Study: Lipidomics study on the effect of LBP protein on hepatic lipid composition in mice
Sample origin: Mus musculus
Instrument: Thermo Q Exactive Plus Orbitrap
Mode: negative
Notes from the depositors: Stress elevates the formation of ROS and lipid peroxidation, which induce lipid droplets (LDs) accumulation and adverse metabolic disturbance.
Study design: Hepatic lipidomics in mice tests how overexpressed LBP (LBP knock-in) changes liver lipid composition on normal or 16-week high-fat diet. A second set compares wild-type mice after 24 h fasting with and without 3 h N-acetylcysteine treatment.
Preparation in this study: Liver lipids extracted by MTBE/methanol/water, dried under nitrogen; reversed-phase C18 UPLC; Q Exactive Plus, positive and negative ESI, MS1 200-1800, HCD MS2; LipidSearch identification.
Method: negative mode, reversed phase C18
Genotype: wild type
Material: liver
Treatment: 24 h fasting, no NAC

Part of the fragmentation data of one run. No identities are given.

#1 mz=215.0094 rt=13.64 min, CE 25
m/e | RelativeIntensity
214.961 | 8
215.009 | 1000
215.059 | 7
215.128 | 8

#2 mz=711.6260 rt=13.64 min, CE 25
m/e | RelativeIntensity
110.948 | 154
301.202 | 271
301.242 | 257
356.004 | 139
665.626 | 1000

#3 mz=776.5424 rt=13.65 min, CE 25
m/e | RelativeIntensity
110.948 | 40
126.904 | 1000
207.047 | 33
215.081 | 39
293.927 | 42
301.228 | 122

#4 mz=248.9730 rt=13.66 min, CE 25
m/e | RelativeIntensity
112.985 | 63
154.973 | 17
248.973 | 1000

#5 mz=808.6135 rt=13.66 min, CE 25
m/e | RelativeIntensity
99.925 | 32
100.933 | 89
115.920 | 1000
116.928 | 23
158.975 | 779
301.227 | 30

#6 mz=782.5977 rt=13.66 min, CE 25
m/e | RelativeIntensity
99.925 | 29
100.933 | 83
115.920 | 1000
158.975 | 783
279.234 | 22
301.203 | 33
301.243 | 33
391.225 | 26
695.467 | 21
759.891 | 21

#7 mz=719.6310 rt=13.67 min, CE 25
m/e | RelativeIntensity
84.008 | 1000
96.008 | 281
277.811 | 188
299.065 | 219
301.232 | 814
493.892 | 185
634.614 | 411
673.628 | 208

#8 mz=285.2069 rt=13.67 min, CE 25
m/e | RelativeIntensity
75.008 | 222
227.202 | 121
241.215 | 67
267.196 | 68
285.207 | 1000

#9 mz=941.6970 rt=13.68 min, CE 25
m/e | RelativeIntensity
107.908 | 81
112.985 | 1000
386.945 | 99
813.684 | 167
841.208 | 95

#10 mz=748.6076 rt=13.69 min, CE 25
m/e | RelativeIntensity
112.984 | 1000
301.228 | 24

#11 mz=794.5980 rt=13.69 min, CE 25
m/e | RelativeIntensity
99.925 | 32
100.932 | 92
110.948 | 21
115.920 | 1000
116.928 | 23
158.975 | 783
230.086 | 30
283.264 | 30
303.234 | 48
475.329 | 20

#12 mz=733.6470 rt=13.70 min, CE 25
m/e | RelativeIntensity
84.008 | 1000
102.005 | 307
105.943 | 282
139.981 | 287
197.782 | 356
301.201 | 602
301.239 | 483
422.770 | 325
555.527 | 346
648.624 | 536

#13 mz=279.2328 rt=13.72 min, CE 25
m/e | RelativeIntensity
256.926 | 22
279.233 | 1000

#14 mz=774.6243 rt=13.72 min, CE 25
m/e | RelativeIntensity
112.985 | 1000
126.904 | 77
139.007 | 39
263.806 | 27
301.229 | 71

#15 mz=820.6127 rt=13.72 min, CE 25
m/e | RelativeIntensity
81.066 | 31
100.932 | 81
115.920 | 1000
158.975 | 788
207.824 | 37
301.219 | 126
454.122 | 45

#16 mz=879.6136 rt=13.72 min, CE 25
m/e | RelativeIntensity
112.985 | 1000
192.021 | 36
247.250 | 35
819.570 | 48

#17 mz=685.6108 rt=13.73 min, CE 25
m/e | RelativeIntensity
128.093 | 750
168.047 | 772
177.031 | 748
230.960 | 1000
317.282 | 621
324.376 | 609
468.276 | 764

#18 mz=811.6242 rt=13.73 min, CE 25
m/e | RelativeIntensity
130.032 | 43
146.082 | 124
147.058 | 22
152.995 | 64
159.975 | 23
217.118 | 83
259.114 | 46
277.087 | 39
277.122 | 1000
283.263 | 93
284.268 | 58
301.215 | 65
303.231 | 36
304.235 | 24
398.767 | 22
419.256 | 70
420.260 | 53
437.261 | 23
504.510 | 24
505.498 | 128
564.520 | 44
635.559 | 36
724.500 | 102
765.624 | 29

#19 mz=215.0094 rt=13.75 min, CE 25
m/e | RelativeIntensity
214.961 | 6
214.970 | 5
215.009 | 1000
215.048 | 6
215.058 | 9
215.127 | 9

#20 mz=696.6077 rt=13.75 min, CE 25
m/e | RelativeIntensity
127.921 | 96
165.993 | 99
257.886 | 111
301.209 | 191
441.307 | 86
637.055 | 92
650.637 | 1000
696.610 | 207

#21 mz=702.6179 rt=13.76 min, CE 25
m/e | RelativeIntensity
78.918 | 739
80.916 | 269
112.149 | 211
151.999 | 232
168.070 | 230
229.952 | 306
343.800 | 241
523.714 | 241
666.641 | 340
702.618 | 1000

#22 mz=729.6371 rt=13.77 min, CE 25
m/e | RelativeIntensity
77.959 | 441
78.918 | 639
80.916 | 793
127.128 | 565
133.874 | 554
228.905 | 1000
301.229 | 589

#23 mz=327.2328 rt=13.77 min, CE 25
m/e | RelativeIntensity
75.007 | 155
269.209 | 185
283.243 | 715
327.229 | 1000

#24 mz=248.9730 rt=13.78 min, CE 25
m/e | RelativeIntensity
112.985 | 62
154.973 | 14
248.973 | 1000

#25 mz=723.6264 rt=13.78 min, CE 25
m/e | RelativeIntensity
87.008 | 633
110.951 | 308
152.995 | 349
283.264 | 1000
301.201 | 664
301.238 | 514
303.234 | 314
419.254 | 417
591.046 | 349

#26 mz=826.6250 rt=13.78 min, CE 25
m/e | RelativeIntensity
100.932 | 72
104.027 | 30
115.920 | 1000
126.017 | 34
132.135 | 28
158.975 | 818
170.160 | 29
255.233 | 364
259.244 | 35
279.232 | 65
301.226 | 113
303.233 | 769
473.861 | 38
480.308 | 74
554.360 | 36
573.017 | 35
580.765 | 34
740.425 | 31
766.538 | 487

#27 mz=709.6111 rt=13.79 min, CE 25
m/e | RelativeIntensity
91.325 | 198
97.159 | 207
98.275 | 218
100.792 | 207
110.948 | 242
112.799 | 198
141.645 | 209
228.377 | 314
228.398 | 315
309.524 | 208
663.639 | 1000

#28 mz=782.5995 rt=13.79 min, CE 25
m/e | RelativeIntensity
112.984 | 1000
115.920 | 621
148.980 | 132
158.975 | 480
169.119 | 126
204.877 | 122
255.233 | 291
301.221 | 399
342.242 | 114
361.109 | 155
391.226 | 144
439.325 | 131
532.386 | 119
533.147 | 158
695.473 | 202

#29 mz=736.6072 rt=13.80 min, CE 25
m/e | RelativeIntensity
112.984 | 1000
205.047 | 89
284.001 | 109
411.360 | 92
670.131 | 93
718.542 | 167

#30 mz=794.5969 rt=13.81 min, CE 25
m/e | RelativeIntensity
99.925 | 24
100.932 | 77
115.920 | 1000
116.928 | 22
158.975 | 777
779.600 | 134

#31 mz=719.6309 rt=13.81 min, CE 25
m/e | RelativeIntensity
80.915 | 82
83.024 | 226
84.008 | 1000
110.945 | 50
118.841 | 40
223.225 | 45
255.233 | 82
293.168 | 51
301.215 | 123
305.157 | 41
359.899 | 48
378.374 | 94
634.617 | 421
653.074 | 45
695.324 | 48

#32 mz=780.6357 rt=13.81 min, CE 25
m/e | RelativeIntensity
112.985 | 1000
115.919 | 51
119.014 | 32
144.991 | 263
145.086 | 58
162.893 | 43
199.230 | 32
336.279 | 35
640.505 | 37
671.024 | 36
734.540 | 62
762.491 | 69

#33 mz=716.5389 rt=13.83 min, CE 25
m/e | RelativeIntensity
78.918 | 127
80.916 | 1000
301.219 | 52
420.299 | 22
716.547 | 30

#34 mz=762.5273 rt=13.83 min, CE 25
m/e | RelativeIntensity
112.985 | 57
126.904 | 1000
127.039 | 31
255.233 | 164
283.243 | 88
301.218 | 52
327.233 | 238
452.278 | 30

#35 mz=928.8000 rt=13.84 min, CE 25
m/e | RelativeIntensity
112.985 | 138
220.146 | 61
221.154 | 531
236.105 | 944
293.176 | 1000
301.229 | 164
316.953 | 49
509.523 | 45
761.273 | 44

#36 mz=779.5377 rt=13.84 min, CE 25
m/e | RelativeIntensity
87.924 | 98
103.919 | 277
110.949 | 113
112.985 | 116
115.920 | 174
143.070 | 102
164.902 | 93
185.949 | 262
255.231 | 137
258.239 | 102
481.682 | 98
495.302 | 362
689.529 | 134
717.527 | 120
719.526 | 292
733.530 | 638
734.545 | 165
761.505 | 151
779.533 | 1000

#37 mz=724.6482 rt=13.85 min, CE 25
m/e | RelativeIntensity
87.008 | 64
88.003 | 96
89.023 | 1000
112.985 | 68
122.857 | 28
141.815 | 24
144.914 | 25
226.187 | 27
248.961 | 83
284.269 | 31
301.239 | 94
316.949 | 39
384.935 | 30

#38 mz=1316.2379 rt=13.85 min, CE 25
m/e | RelativeIntensity
136.854 | 98
144.914 | 145
301.210 | 443
358.973 | 112
508.744 | 103
634.618 | 1000
1239.964 | 150
1282.029 | 143

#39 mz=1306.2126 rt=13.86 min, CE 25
m/e | RelativeIntensity
110.389 | 719
121.365 | 539
185.600 | 589
204.520 | 611
229.066 | 1000
244.799 | 627
301.210 | 615

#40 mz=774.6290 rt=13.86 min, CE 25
m/e | RelativeIntensity
95.013 | 37
96.959 | 196
112.984 | 202
139.006 | 1000
301.222 | 38
